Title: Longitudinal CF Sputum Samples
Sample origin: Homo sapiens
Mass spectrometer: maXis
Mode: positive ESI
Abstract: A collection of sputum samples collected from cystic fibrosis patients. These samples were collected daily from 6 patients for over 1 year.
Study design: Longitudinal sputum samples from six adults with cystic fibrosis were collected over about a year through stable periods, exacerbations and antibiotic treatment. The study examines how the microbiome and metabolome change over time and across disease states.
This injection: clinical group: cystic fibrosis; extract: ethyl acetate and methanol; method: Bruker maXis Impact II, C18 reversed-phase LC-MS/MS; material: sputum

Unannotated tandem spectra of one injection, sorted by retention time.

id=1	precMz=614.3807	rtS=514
Mass	rel. int.
126.050	79
138.053	734
139.060	76
168.065	354
169.068	80
186.076	118
204.087	521
205.164	68
256.258	70
264.268	999
265.267	128
282.278	150
335.169	295
336.171	70
366.137	239
368.152	100
502.492	197
503.503	99
504.511	120
520.509	449
521.507	402
612.460	134

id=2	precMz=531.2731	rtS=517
Mass	rel. int.
119.085	999
120.090	185
121.102	61
123.042	91
133.064	206
133.102	152
138.057	154
157.090	71
159.106	83
166.074	85
167.106	59
169.132	64
181.084	92
193.087	68
195.115	130
199.115	101
251.147	88
261.111	65
263.124	63
264.270	89
282.273	63
391.321	76

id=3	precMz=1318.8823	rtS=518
Mass	rel. int.
86.101	62
184.074	370
251.121	63
553.272	64
564.442	186
565.432	106
728.560	65
746.596	92
753.577	62
770.609	57
780.547	64
786.602	555
787.611	191
788.616	999
789.619	499
790.572	76
790.613	243
796.603	74
800.641	59
810.591	115
813.715	66
878.703	87

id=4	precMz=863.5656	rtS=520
Mass	rel. int.
173.124	60
184.073	999
185.073	70
262.052	97
264.267	144
265.269	92
267.271	86
287.139	77
339.283	87
387.297	89
409.302	68
520.508	159
521.516	151
602.510	63
603.531	983
604.531	263
605.543	510
606.552	116
607.563	79
844.609	62
859.737	91
860.616	60

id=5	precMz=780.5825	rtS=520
Mass	rel. int.
133.101	28
146.980	33
149.132	27
184.073	999
185.074	91
307.301	38
337.270	52
339.287	27
361.271	170
362.275	70
385.268	27
387.288	128
388.293	63
389.305	152
390.306	33
392.290	51
418.310	32
637.554	48
639.565	58
723.517	31
776.652	40
777.659	27

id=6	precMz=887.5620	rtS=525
Mass	rel. int.
81.037	43
134.105	34
155.013	38
184.073	532
264.266	200
267.264	108
283.019	101
341.305	162
342.309	88
548.539	127
549.545	56
627.531	999
628.536	384
629.544	408
630.559	80
710.580	42
872.635	58
883.732	52
884.733	55
885.482	41
885.538	61
887.557	41

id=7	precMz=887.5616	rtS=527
Mass	rel. int.
163.148	72
184.074	758
185.076	83
186.080	101
264.267	70
282.279	77
283.018	187
341.303	380
342.309	146
363.287	70
548.531	145
625.500	72
627.531	999
628.537	411
629.546	734
630.553	156
631.564	89
872.644	99
883.727	136
884.735	141
885.561	65
885.755	88

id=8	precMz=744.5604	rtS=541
Mass	rel. int.
184.072	999
185.078	31
265.251	17
267.270	11
308.294	13
337.273	12
339.285	17
603.534	102
604.535	39
605.548	354
606.551	97
607.552	16

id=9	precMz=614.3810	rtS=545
Mass	rel. int.
104.106	266
126.053	239
138.054	953
144.065	158
168.063	350
186.075	476
204.085	586
264.267	999
282.278	202
283.285	85
366.140	303
368.353	964
490.496	95
502.495	338
504.519	117
520.508	718
521.509	252
522.519	98
554.351	101
557.390	373
594.414	91
612.484	827

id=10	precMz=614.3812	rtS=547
Mass	rel. int.
104.105	182
138.054	999
168.065	461
186.075	288
187.075	136
204.085	325
252.271	71
264.267	639
265.270	142
282.274	112
313.111	62
366.140	286
368.353	138
490.489	63
502.499	241
503.507	122
520.508	349
521.511	270
522.508	67
557.388	126
612.437	59
612.489	133

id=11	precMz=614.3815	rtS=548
Mass	rel. int.
98.068	84
104.112	91
126.054	248
138.032	91
138.054	680
139.058	77
168.064	609
186.077	257
204.087	550
217.137	78
264.268	999
265.270	326
282.267	75
282.288	96
283.284	95
366.143	244
502.500	369
520.512	741
521.502	144
522.507	71
557.390	223
612.471	79

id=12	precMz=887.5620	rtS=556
Mass	rel. int.
110.105	59
173.131	50
181.081	55
184.072	999
185.078	120
186.075	63
203.174	48
264.268	99
282.277	67
283.010	90
317.060	54
341.299	150
342.308	63
530.525	51
548.553	152
627.533	621
628.530	269
629.544	371
630.553	148
883.728	82
884.740	72
885.528	78

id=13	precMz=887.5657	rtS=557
Mass	rel. int.
98.985	69
175.144	73
184.072	999
184.122	59
185.078	68
186.079	81
265.272	57
282.273	59
283.019	66
341.304	187
342.310	73
457.288	67
530.533	65
548.555	73
549.528	58
627.537	870
628.537	428
629.550	389
630.547	165
873.641	66
884.736	66
885.593	56

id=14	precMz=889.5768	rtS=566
Mass	rel. int.
118.102	70
135.112	69
184.073	999
185.076	94
249.266	69
264.267	219
267.271	67
274.000	82
283.028	74
341.306	533
342.308	91
530.519	99
548.451	76
548.533	218
627.536	664
628.525	216
629.541	518
630.440	82
630.555	95
631.570	171
645.578	67
887.547	89

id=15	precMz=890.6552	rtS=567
Mass	rel. int.
118.083	91
125.007	71
166.127	62
184.074	999
189.164	60
200.141	73
203.178	92
264.265	284
293.128	66
341.304	346
461.330	60
531.531	139
534.284	62
548.556	150
549.531	83
567.245	60
627.536	400
628.536	219
629.543	504
630.544	260
631.558	126
707.729	58

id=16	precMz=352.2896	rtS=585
Mass	rel. int.
81.071	12
86.095	22
95.111	12
104.107	20
107.089	18
125.000	67
125.020	19
184.073	999
185.078	34
186.079	14
224.161	11
256.260	39
264.268	886
265.181	10
265.271	173
278.169	11
293.130	10
350.159	10

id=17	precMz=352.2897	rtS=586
Mass	rel. int.
82.065	14
85.102	13
86.095	27
88.074	11
98.984	25
110.090	10
121.100	11
125.000	104
125.023	11
184.073	999
185.075	117
186.074	18
208.204	12
256.263	47
264.267	828
265.269	137
266.271	41

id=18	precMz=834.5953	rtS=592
Mass	rel. int.
146.979	35
184.073	999
185.078	83
236.235	100
264.268	187
265.267	32
282.280	32
361.271	35
362.271	34
389.299	29
474.469	67
492.478	325
493.482	102
510.489	28
649.514	35
651.526	46
652.600	32
816.582	103
817.589	41
831.689	58
832.588	97
834.591	85

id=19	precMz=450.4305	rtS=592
Mass	rel. int.
102.092	161
111.043	62
111.118	68
121.059	43
123.114	97
132.082	46
153.091	62
231.132	52
246.132	82
253.104	53
263.117	62
311.234	53
311.294	999
312.295	343
368.354	707
369.354	269
370.362	41
389.249	67

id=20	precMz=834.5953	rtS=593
Mass	rel. int.
184.073	999
185.076	85
236.237	133
237.242	36
264.268	370
265.272	64
282.282	56
361.277	75
462.467	41
474.366	48
474.468	126
475.470	66
476.480	39
492.476	644
493.478	196
494.483	47
649.514	36
654.528	44
816.585	141
817.585	51
831.710	52
832.579	65

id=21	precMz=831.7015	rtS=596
Mass	rel. int.
184.073	999
185.076	78
186.077	36
236.236	85
237.238	11
264.267	136
265.272	23
282.281	23
361.273	21
474.463	54
475.468	17
492.477	225
493.481	60
649.518	10
654.532	11
773.497	13
816.579	47
817.581	11
827.672	38
828.680	59
829.688	45
831.702	24

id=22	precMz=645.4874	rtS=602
Mass	rel. int.
135.117	41
137.131	34
177.161	36
184.071	67
201.107	38
232.114	39
242.155	37
248.039	36
252.263	51
255.111	52
264.268	999
264.306	47
265.266	95
282.274	233
305.140	36
361.159	47
586.470	36
612.605	36
630.620	48
642.610	38
643.514	44
645.493	266

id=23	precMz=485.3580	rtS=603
Mass	rel. int.
123.116	143
132.099	67
137.097	107
144.095	55
184.073	102
191.182	66
209.070	51
238.014	117
255.224	68
263.084	189
264.078	66
280.261	49
311.316	49
319.144	433
320.151	71
375.206	533
376.210	117
431.276	90
431.744	58
442.311	68
483.413	62
485.360	999

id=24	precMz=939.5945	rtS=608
Mass	rel. int.
184.075	60
415.174	51
416.171	47
421.198	42
471.238	73
527.295	49
528.302	66
529.313	44
563.225	42
564.234	47
581.232	38
637.297	41
638.295	65
640.419	56
661.409	44
666.476	59
676.347	39
725.551	58
725.588	51
727.562	37
732.419	55
939.600	999

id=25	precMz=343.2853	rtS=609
Mass	rel. int.
124.997	66
135.117	64
184.073	999
185.077	130
189.125	82
209.076	65
233.232	66
240.231	83
242.248	89
264.264	269
265.106	72
267.150	63
273.165	55
293.178	59
298.310	60
341.267	57

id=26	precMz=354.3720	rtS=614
Mass	rel. int.
82.067	65
86.096	218
91.056	60
93.068	50
96.077	52
96.088	86
98.980	123
107.089	47
114.999	57
125.001	292
144.136	54
184.073	999
185.074	53
254.126	50
264.268	845
265.269	133
265.328	46
284.294	471
285.301	253
286.320	57
312.329	53
354.370	726

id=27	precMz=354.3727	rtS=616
Mass	rel. int.
82.066	76
86.099	50
88.074	43
93.069	41
96.081	44
97.067	47
98.996	55
116.109	62
123.043	45
124.998	314
144.140	57
166.062	78
172.171	71
184.074	781
185.077	81
214.226	76
264.270	388
265.274	182
284.262	80
284.294	999
285.301	191
354.373	985

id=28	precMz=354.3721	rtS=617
Mass	rel. int.
74.083	85
83.067	50
86.097	133
96.082	53
102.091	49
125.001	215
130.127	106
133.100	38
174.072	36
184.072	999
185.079	43
191.176	48
209.077	49
213.114	50
228.228	35
242.139	41
264.267	617
265.272	103
284.291	216
285.293	43
326.316	54
354.368	249

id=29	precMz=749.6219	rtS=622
Mass	rel. int.
184.073	999
185.076	71
186.077	17
203.178	17
269.224	15
307.298	22
330.279	17
359.258	23
361.273	222
362.274	33
363.291	16
389.300	44
390.304	18
392.290	55
605.546	250
606.553	111
607.552	36
609.523	15
611.537	48
707.491	25
746.602	25
749.626	27

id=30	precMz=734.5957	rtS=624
Mass	rel. int.
132.099	27
135.116	22
146.985	21
184.073	999
185.076	108
220.129	15
247.239	15
309.309	14
339.291	128
340.294	84
341.299	19
361.275	43
392.297	28
421.412	14
589.544	21
590.562	32
591.566	90
592.555	35
593.569	16
731.518	19
731.600	14
732.549	31
